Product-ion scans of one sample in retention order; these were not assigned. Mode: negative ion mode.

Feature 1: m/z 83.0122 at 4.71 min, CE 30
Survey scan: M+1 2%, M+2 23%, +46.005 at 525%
53.172=23 / 55.017=95 / 60.353=23 / 83.012=100

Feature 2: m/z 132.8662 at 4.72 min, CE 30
89.048=1 / 132.866=100

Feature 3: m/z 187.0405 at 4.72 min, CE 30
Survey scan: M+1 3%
69.031=2 / 71.012=2 / 115.019=30 / 187.040=100

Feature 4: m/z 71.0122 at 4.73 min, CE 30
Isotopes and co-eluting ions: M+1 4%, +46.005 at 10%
53.002=13 / 68.997=2 / 69.281=2 / 71.012=100

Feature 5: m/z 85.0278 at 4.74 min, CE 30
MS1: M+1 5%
55.017=100 / 69.356=81

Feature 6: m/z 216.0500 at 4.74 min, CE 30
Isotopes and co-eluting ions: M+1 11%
98.981=2 / 134.864=3 / 201.167=2 / 209.022=2 / 216.050=100

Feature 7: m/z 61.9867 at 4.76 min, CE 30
61.987=100

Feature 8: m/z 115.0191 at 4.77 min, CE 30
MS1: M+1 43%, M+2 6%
76.166=19 / 81.167=18 / 89.458=17 / 94.945=19 / 95.259=21 / 115.019=100

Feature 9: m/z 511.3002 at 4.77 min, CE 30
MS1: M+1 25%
61.987=100 / 448.304=6

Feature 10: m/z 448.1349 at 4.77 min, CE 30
74.023=100 / 386.305=7

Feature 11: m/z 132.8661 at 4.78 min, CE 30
65.582=1 / 65.597=1 / 67.756=1 / 71.201=1 / 72.820=1 / 93.289=2 / 105.461=2 / 127.741=2 / 132.866=100

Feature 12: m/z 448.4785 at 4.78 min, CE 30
74.023=100 / 386.305=7

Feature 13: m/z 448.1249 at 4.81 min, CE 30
74.023=100 / 386.305=7

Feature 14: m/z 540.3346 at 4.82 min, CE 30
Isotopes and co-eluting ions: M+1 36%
60.037=3 / 60.040=1 / 65.088=1 / 135.081=1 / 540.334=100

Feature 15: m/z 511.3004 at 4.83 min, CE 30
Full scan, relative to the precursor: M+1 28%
61.987=100 / 448.306=6

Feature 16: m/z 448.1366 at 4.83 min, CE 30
74.023=100 / 386.305=7

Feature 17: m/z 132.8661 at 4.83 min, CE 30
56.316=1 / 69.129=2 / 79.467=2 / 82.970=1 / 96.470=2 / 102.178=2 / 125.254=2 / 132.866=100

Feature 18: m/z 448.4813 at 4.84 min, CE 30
74.023=100 / 386.304=6

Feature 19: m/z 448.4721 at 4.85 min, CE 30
74.023=100 / 386.305=7

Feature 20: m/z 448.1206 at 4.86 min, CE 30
74.023=100 / 386.305=6

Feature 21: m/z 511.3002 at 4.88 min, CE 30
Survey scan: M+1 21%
61.987=100 / 448.308=9

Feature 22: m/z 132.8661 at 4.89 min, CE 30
98.132=1 / 118.410=1 / 132.866=100

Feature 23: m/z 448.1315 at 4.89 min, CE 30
74.023=100 / 386.305=5

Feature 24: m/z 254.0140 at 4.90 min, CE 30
54.053=4 / 61.987=100 / 73.802=5 / 89.729=5 / 99.682=5 / 101.494=5 / 135.644=4 / 141.429=4 / 155.303=4 / 197.560=22 / 219.340=4

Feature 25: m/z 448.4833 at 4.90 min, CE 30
74.023=100 / 404.316=5

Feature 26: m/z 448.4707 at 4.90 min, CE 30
74.023=100 / 404.316=5

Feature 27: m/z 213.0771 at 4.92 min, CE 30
63.961=4 / 64.969=10 / 93.052=1 / 103.877=1 / 115.019=4 / 141.000=1 / 142.002=1 / 147.099=2 / 149.115=8 / 213.077=100

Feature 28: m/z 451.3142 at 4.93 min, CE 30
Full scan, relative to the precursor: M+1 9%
74.023=21 / 75.027=4 / 76.027=6 / 405.316=1 / 451.314=100

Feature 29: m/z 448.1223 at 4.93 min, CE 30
74.023=100 / 404.316=8

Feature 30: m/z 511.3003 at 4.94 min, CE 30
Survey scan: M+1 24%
61.987=100 / 448.305=24

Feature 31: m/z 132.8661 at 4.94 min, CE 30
62.390=1 / 69.734=1 / 97.610=1 / 125.387=1 / 132.866=100

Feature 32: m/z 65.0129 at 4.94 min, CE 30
51.731=1 / 55.437=1 / 65.013=100

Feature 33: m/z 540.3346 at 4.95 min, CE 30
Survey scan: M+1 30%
60.037=2 / 185.811=1 / 267.186=1 / 276.327=1 / 540.335=100

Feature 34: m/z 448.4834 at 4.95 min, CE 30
74.023=100 / 404.315=9

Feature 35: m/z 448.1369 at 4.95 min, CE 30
74.023=100 / 404.315=8

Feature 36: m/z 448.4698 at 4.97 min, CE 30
74.023=100 / 404.315=9

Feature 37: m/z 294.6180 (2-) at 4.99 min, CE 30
54.586=2 / 59.546=2 / 69.972=1 / 71.492=2 / 75.904=2 / 79.956=26 / 98.556=2 / 137.361=2 / 149.060=8 / 151.657=2 / 229.015=11 / 257.334=2 / 294.618=100 / 360.221=35

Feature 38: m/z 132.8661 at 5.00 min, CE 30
104.972=1 / 132.866=100

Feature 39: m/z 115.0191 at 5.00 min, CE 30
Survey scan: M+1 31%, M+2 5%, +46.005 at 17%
70.950=11 / 75.843=12 / 81.104=13 / 115.019=100

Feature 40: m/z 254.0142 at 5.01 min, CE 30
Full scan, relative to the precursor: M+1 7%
61.987=100 / 199.019=13

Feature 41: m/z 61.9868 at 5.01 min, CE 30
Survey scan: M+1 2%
61.987=100

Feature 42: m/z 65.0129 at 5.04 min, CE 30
53.192=1 / 59.148=1 / 65.013=100

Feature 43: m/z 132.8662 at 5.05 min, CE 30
85.026=1 / 132.866=100

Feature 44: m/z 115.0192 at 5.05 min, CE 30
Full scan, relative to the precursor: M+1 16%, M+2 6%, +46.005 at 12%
57.537=4 / 90.701=5 / 100.527=5 / 106.014=5 / 115.019=100

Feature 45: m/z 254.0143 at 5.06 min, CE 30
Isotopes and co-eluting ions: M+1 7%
61.987=100 / 200.485=11

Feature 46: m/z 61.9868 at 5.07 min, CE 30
61.987=100

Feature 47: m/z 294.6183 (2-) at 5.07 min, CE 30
52.401=2 / 53.829=2 / 56.633=2 / 79.956=32 / 85.273=2 / 103.002=4 / 110.480=2 / 149.059=9 / 151.321=2 / 167.046=2 / 190.241=2 / 195.287=2 / 200.632=3 / 229.017=13 / 294.618=100 / 353.231=2 / 360.219=31

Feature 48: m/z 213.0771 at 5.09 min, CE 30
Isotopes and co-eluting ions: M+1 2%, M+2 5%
63.961=4 / 64.969=12 / 93.052=2 / 135.909=1 / 136.042=1 / 142.003=1 / 147.099=4 / 149.115=10 / 194.994=1 / 197.991=2 / 200.210=2 / 204.157=1 / 205.067=1 / 213.077=100

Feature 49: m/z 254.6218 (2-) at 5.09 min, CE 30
74.023=100 / 96.958=45 / 197.155=7 / 254.622=81 / 435.219=38 / 436.221=8

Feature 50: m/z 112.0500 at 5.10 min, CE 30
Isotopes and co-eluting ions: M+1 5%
98.860=1 / 112.050=100

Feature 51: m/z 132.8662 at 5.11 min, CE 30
51.577=2 / 53.058=1 / 53.348=1 / 75.621=2 / 132.866=100

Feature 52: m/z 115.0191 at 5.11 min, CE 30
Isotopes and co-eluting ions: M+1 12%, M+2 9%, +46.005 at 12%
114.932=4 / 115.019=46 / 115.069=100

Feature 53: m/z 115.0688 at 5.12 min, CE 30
51.917=1 / 58.888=1 / 86.083=1 / 115.069=100

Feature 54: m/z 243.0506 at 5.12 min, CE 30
66.033=8 / 75.007=67 / 82.028=14 / 110.023=100 / 111.018=10 / 122.024=8 / 140.034=15 / 152.034=23 / 153.029=10 / 200.055=35

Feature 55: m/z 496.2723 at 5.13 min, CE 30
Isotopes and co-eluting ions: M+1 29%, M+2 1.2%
55.141=3 / 124.066=1 / 338.065=1 / 496.272=100

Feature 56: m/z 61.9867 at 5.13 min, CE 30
61.987=100

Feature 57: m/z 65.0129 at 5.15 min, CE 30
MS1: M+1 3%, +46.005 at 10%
51.348=1 / 57.998=1 / 62.089=1 / 62.124=2 / 62.168=1 / 65.013=100

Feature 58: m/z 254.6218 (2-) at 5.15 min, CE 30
74.023=100 / 96.958=43 / 254.622=71 / 435.219=43 / 436.221=8

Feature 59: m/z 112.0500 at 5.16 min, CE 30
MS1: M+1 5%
61.979=1 / 69.008=1 / 112.050=100

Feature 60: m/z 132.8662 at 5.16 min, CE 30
56.305=2 / 63.184=2 / 88.547=2 / 95.018=2 / 124.958=2 / 132.866=100

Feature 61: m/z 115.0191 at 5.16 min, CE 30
114.932=1 / 115.019=22 / 115.069=100

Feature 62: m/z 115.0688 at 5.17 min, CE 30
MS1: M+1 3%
68.908=2 / 115.069=100

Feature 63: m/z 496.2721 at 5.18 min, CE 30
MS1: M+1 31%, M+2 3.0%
124.064=1 / 124.075=1 / 197.223=1 / 496.272=100

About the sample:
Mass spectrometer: Thermo Q Exactive Plus Orbitrap
Run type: pooled QC
Method: HILIC, negative mode
Run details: material: Jejunum
Data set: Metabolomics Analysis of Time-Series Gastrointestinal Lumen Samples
